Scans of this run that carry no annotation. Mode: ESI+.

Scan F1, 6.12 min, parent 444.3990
<pre>
444.396,11
313.287,5
312.288,23
311.283,100
</pre>

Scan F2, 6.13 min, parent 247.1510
<pre>
165.088,9
154.049,25
148.063,23
125.060,9
124.059,100
121.055,5
120.053,24
103.026,7
</pre>

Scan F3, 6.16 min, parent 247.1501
<pre>
172.090,5
165.089,10
154.048,13
153.042,5
148.062,28
125.064,4
124.060,100
121.056,6
120.053,20
107.030,9
98.029,8
</pre>

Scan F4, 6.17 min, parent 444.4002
<pre>
444.406,13
339.317,7
313.285,5
312.286,29
311.281,100
299.247,5
</pre>

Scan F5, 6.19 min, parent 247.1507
<pre>
172.092,5
165.088,6
153.040,4
148.061,18
124.059,100
120.053,32
107.031,6
105.040,6
</pre>

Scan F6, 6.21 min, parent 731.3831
<pre>
731.382,100
717.405,1
716.374,1
715.384,5
714.378,9
678.313,1
677.312,1
676.331,1
675.316,5
660.313,1
658.321,1
567.251,1
538.291,1
537.296,1
522.295,1
521.300,2
520.298,9
519.282,1
511.189,1
505.265,1
504.271,1
464.227,1
449.209,1
211.061,2
196.072,1
195.063,2
194.981,1
154.991,1
</pre>

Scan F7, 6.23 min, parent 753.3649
<pre>
753.365,100
579.529,6
360.183,13
263.121,8
194.982,9
</pre>

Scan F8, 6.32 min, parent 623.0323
<pre>
623.031,75
558.015,33
541.007,8
540.004,100
477.986,36
475.991,20
457.978,7
455.983,22
415.966,15
413.970,14
395.960,4
393.964,26
373.956,5
353.947,6
351.950,10
333.939,4
331.944,12
329.947,5
291.925,5
290.914,6
289.930,7
287.935,5
269.921,5
</pre>

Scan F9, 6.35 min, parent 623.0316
<pre>
623.032,74
558.014,33
541.005,8
540.003,100
477.986,38
475.989,24
457.978,7
455.983,21
415.966,15
413.970,16
395.960,5
393.964,25
373.956,5
353.947,5
351.950,9
333.938,5
331.943,14
329.948,5
291.926,4
290.914,5
289.929,8
287.934,5
274.919,4
269.924,5
125.964,5
</pre>

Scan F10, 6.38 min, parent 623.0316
<pre>
623.032,79
558.016,35
541.007,10
540.004,100
477.984,40
475.988,24
457.978,8
455.982,19
415.967,13
413.970,18
395.959,5
393.962,24
373.955,5
353.947,5
351.951,9
349.954,5
333.938,4
331.943,12
329.948,5
291.925,5
290.916,5
289.930,7
287.933,4
269.922,6
</pre>

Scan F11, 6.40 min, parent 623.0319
<pre>
623.032,76
558.015,33
541.006,9
540.004,100
477.985,43
475.989,24
457.978,6
455.983,20
415.965,13
413.970,17
393.963,25
373.955,5
353.947,6
351.950,10
331.943,14
291.926,5
290.915,4
289.930,8
269.922,5
125.964,4
</pre>

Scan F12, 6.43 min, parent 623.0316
<pre>
623.032,73
558.015,35
541.006,8
540.003,100
477.985,43
475.990,24
457.978,6
455.982,23
415.965,14
413.970,16
395.958,4
393.963,27
373.957,5
353.945,6
351.950,9
333.940,4
331.943,14
329.948,4
291.927,4
290.914,5
289.930,8
287.933,4
269.922,5
</pre>

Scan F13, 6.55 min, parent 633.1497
<pre>
633.149,100
631.440,3
375.073,2
374.095,3
373.093,4
361.021,7
360.017,3
359.023,4
358.059,8
357.059,30
356.061,14
355.059,15
343.015,2
304.011,2
303.010,2
302.051,3
301.046,14
300.049,8
299.047,14
286.993,11
286.000,6
284.998,13
283.036,6
281.036,3
227.021,5
226.031,2
225.041,9
225.025,11
224.045,4
223.046,13
207.015,2
149.021,2
73.012,4
</pre>

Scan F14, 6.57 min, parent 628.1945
<pre>
625.033,7
430.080,5
429.082,9
373.089,6
372.095,10
371.092,17
361.016,4
360.019,11
359.018,32
358.059,6
357.060,19
356.061,39
355.061,100
341.010,5
303.009,8
301.045,10
300.049,16
299.048,55
297.068,7
286.993,11
285.995,14
284.996,51
283.034,4
282.038,4
281.038,14
267.983,5
266.983,15
226.026,9
225.026,37
224.047,8
223.046,59
207.013,7
167.032,9
149.020,5
91.025,5
73.011,14
</pre>

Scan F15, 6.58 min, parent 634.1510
<pre>
634.148,100
631.470,5
537.502,5
374.085,7
372.096,5
362.022,11
360.018,8
359.056,9
359.017,7
358.054,14
357.059,25
356.061,16
355.065,5
302.048,5
301.049,9
300.050,9
299.052,8
286.994,10
285.993,7
229.027,5
227.024,10
226.030,5
225.028,7
224.047,8
223.042,11
167.031,8
73.009,7
</pre>

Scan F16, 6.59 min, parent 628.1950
<pre>
625.033,10
429.078,10
373.073,8
372.089,4
371.093,20
361.018,6
360.022,16
359.019,30
357.058,30
356.062,45
355.060,100
341.008,13
303.010,11
301.048,11
300.048,22
299.050,79
297.072,9
286.993,12
285.998,28
284.996,63
283.252,6
283.022,5
281.037,17
268.968,6
266.983,18
227.019,8
226.027,9
225.024,48
224.047,13
223.045,73
207.012,9
167.034,13
149.020,8
91.025,7
73.012,10
</pre>

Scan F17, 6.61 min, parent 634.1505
<pre>
634.148,100
358.057,16
357.061,25
356.058,10
329.233,5
301.047,14
300.052,10
299.046,5
287.986,7
286.996,11
285.988,7
283.032,8
227.019,10
226.030,6
225.037,13
224.045,13
223.043,12
149.018,5
73.012,7
</pre>

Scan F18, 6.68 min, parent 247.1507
<pre>
165.088,7
154.048,8
148.060,22
125.061,5
124.059,100
120.054,10
107.030,6
83.027,5
</pre>

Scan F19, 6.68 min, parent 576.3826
<pre>
576.381,100
574.299,2
177.087,2
133.057,3
115.046,2
</pre>

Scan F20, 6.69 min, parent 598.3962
<pre>
598.395,100
596.593,13
312.305,5
311.299,8
133.059,11
</pre>

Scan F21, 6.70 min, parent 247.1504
<pre>
165.089,7
154.049,8
148.062,25
125.060,6
124.059,100
120.053,14
107.031,10
98.030,6
</pre>

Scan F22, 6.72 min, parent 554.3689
<pre>
554.368,100
552.502,5
552.372,6
552.286,6
551.625,9
551.500,9
551.342,5
399.190,3
360.183,4
355.060,5
326.195,5
311.287,3
283.247,4
244.108,3
229.137,18
223.046,6
211.124,7
200.118,6
183.128,4
144.050,5
133.058,3
89.027,4
</pre>

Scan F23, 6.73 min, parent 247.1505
<pre>
165.091,8
154.049,9
148.062,32
125.061,6
124.059,100
120.051,13
107.030,7
98.029,6
</pre>

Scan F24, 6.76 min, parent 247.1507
<pre>
154.051,5
149.064,5
148.062,18
125.064,6
124.058,100
120.053,14
107.031,6
</pre>

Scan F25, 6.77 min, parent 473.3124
<pre>
471.322,15
417.247,16
364.167,6
363.160,10
362.187,37
361.183,100
307.099,23
306.121,10
305.117,93
251.035,23
249.052,31
170.987,5
147.091,7
</pre>

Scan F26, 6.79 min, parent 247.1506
<pre>
189.091,5
165.091,8
154.049,12
148.062,26
125.062,5
124.059,100
120.053,11
107.030,7
83.028,5
70.029,4
</pre>

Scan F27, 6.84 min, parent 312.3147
<pre>
312.315,100
256.248,6
116.078,5
102.061,13
71.049,5
</pre>

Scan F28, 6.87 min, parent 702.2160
<pre>
431.080,8
430.086,9
429.082,20
373.089,5
372.095,12
371.093,29
362.021,5
361.017,14
360.018,15
359.020,43
357.059,22
356.060,39
355.060,100
342.999,6
342.003,4
341.009,12
311.280,5
303.007,4
301.047,6
300.047,18
299.049,61
297.067,4
286.994,7
285.994,6
284.996,31
282.042,5
281.038,17
268.966,7
266.987,8
226.026,5
225.026,17
224.048,8
223.045,41
167.032,9
149.021,8
73.011,11
</pre>

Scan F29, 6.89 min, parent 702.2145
<pre>
445.114,6
430.083,10
429.083,26
373.076,8
372.093,9
371.092,23
361.018,10
360.018,16
359.020,60
358.060,5
357.059,27
356.061,38
355.061,100
343.005,6
342.007,5
341.008,15
303.010,6
301.049,8
300.049,15
299.050,57
297.070,9
286.994,10
285.999,7
284.997,36
282.040,5
281.036,13
266.986,8
226.022,5
225.026,24
224.046,12
223.046,54
207.012,5
167.034,15
149.020,12
91.024,5
73.011,7
</pre>

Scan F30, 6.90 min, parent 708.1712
<pre>
708.172,100
608.394,3
551.328,4
537.446,8
495.261,3
432.091,3
431.090,3
430.090,3
373.087,3
371.091,4
362.018,6
361.019,9
360.022,8
359.054,3
359.025,4
358.058,12
357.059,21
356.061,12
355.058,8
303.042,3
302.050,6
301.049,10
300.049,8
299.051,10
287.993,3
286.994,6
285.997,5
284.999,4
283.034,4
226.027,3
225.044,7
224.048,5
223.045,5
167.033,4
149.017,3
73.012,5
</pre>

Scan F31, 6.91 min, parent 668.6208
<pre>
668.621,23
622.031,5
551.507,4
496.268,4
431.083,4
361.019,6
360.023,9
359.018,36
355.061,6
341.006,14
312.286,24
311.283,100
309.271,6
299.049,7
284.996,7
284.251,22
283.249,92
239.079,10
225.026,11
221.065,5
167.033,6
149.021,7
147.040,4
</pre>

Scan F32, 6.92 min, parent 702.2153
<pre>
445.115,5
431.083,4
430.085,12
429.081,24
373.081,8
372.092,7
371.093,22
361.018,14
360.019,17
359.019,50
358.058,5
357.058,19
356.061,33
355.060,100
342.006,6
341.007,9
301.044,7
300.050,15
299.049,50
297.068,9
286.995,7
285.996,8
284.996,38
281.038,15
267.987,5
266.985,7
227.005,5
226.026,5
225.025,26
224.048,7
223.046,43
207.013,4
167.033,16
149.020,12
73.011,8
</pre>

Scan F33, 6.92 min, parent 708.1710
<pre>
708.171,100
607.387,4
551.324,10
537.492,5
537.447,6
495.266,6
432.090,3
374.093,5
373.091,6
362.023,7
361.017,13
360.020,7
359.049,3
359.020,5
358.060,13
357.059,25
356.067,6
355.060,7
302.047,6
301.046,9
300.051,5
299.246,3
299.049,11
287.992,3
286.999,4
284.996,7
283.034,4
282.039,3
227.022,4
226.026,4
225.043,4
225.026,3
223.044,7
167.033,5
149.020,3
107.936,3
</pre>

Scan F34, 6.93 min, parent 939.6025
<pre>
939.599,100
937.583,8
936.996,1
873.571,1
695.370,1
676.357,1
661.409,1
582.241,1
529.308,1
528.307,1
527.298,1
472.233,3
471.232,1
416.174,2
415.172,1
259.154,1
</pre>

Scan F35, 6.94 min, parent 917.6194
<pre>
733.427,6
732.421,7
731.418,19
694.369,4
693.361,9
676.357,9
675.353,20
639.426,5
638.301,6
637.300,20
620.289,9
619.289,24
583.361,12
582.243,9
581.235,29
564.228,10
563.226,25
529.306,9
528.299,26
527.298,100
473.246,7
472.237,34
471.232,89
417.175,6
416.172,28
415.169,98
267.104,4
260.157,14
259.154,45
219.158,11
163.089,5
</pre>

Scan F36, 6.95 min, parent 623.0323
<pre>
623.031,78
558.015,34
541.005,9
540.003,100
477.984,40
475.989,24
457.978,8
455.981,21
415.966,17
413.970,13
393.963,24
373.955,4
353.945,5
351.952,9
333.941,4
331.943,12
329.948,4
291.927,5
290.914,6
289.930,8
269.922,5
</pre>

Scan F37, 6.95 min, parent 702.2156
<pre>
431.079,7
430.083,6
429.083,19
373.083,8
372.091,10
371.091,21
361.016,11
360.021,14
359.021,51
358.056,7
357.058,28
356.060,28
355.060,100
341.008,15
303.010,7
301.046,10
300.050,14
299.050,58
297.071,8
286.992,5
285.996,10
284.997,33
282.039,5
281.039,12
266.984,7
225.025,24
224.048,9
223.046,53
167.032,18
149.024,4
73.012,10
</pre>

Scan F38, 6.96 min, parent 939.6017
<pre>
939.602,100
937.585,7
661.409,1
640.431,1
639.315,1
638.306,1
620.295,1
582.242,1
581.243,1
564.226,1
528.299,2
527.294,1
472.240,1
471.234,1
417.180,1
416.174,1
415.174,1
219.156,1
</pre>

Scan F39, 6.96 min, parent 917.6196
<pre>
732.418,9
731.414,15
693.362,8
676.360,8
675.354,16
638.305,6
637.299,19
620.292,6
619.290,16
583.366,9
582.241,12
581.235,24
564.228,9
563.226,26
529.304,5
528.300,25
527.297,93
473.239,6
472.237,29
471.234,87
416.171,27
415.168,100
260.158,7
259.154,41
219.156,12
163.089,5
149.035,5
</pre>

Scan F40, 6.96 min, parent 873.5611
<pre>
873.558,100
645.358,2
631.329,4
</pre>

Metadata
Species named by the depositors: Skin microbe isolates
Instrument: impact HD
Sample: extract: SPE HLB, 100% MeOH elution; material: culture extract of skin isolate; medium: TSB; setting: human skin isolate
Project: Human Skin Microbiome Isolates
Keywords: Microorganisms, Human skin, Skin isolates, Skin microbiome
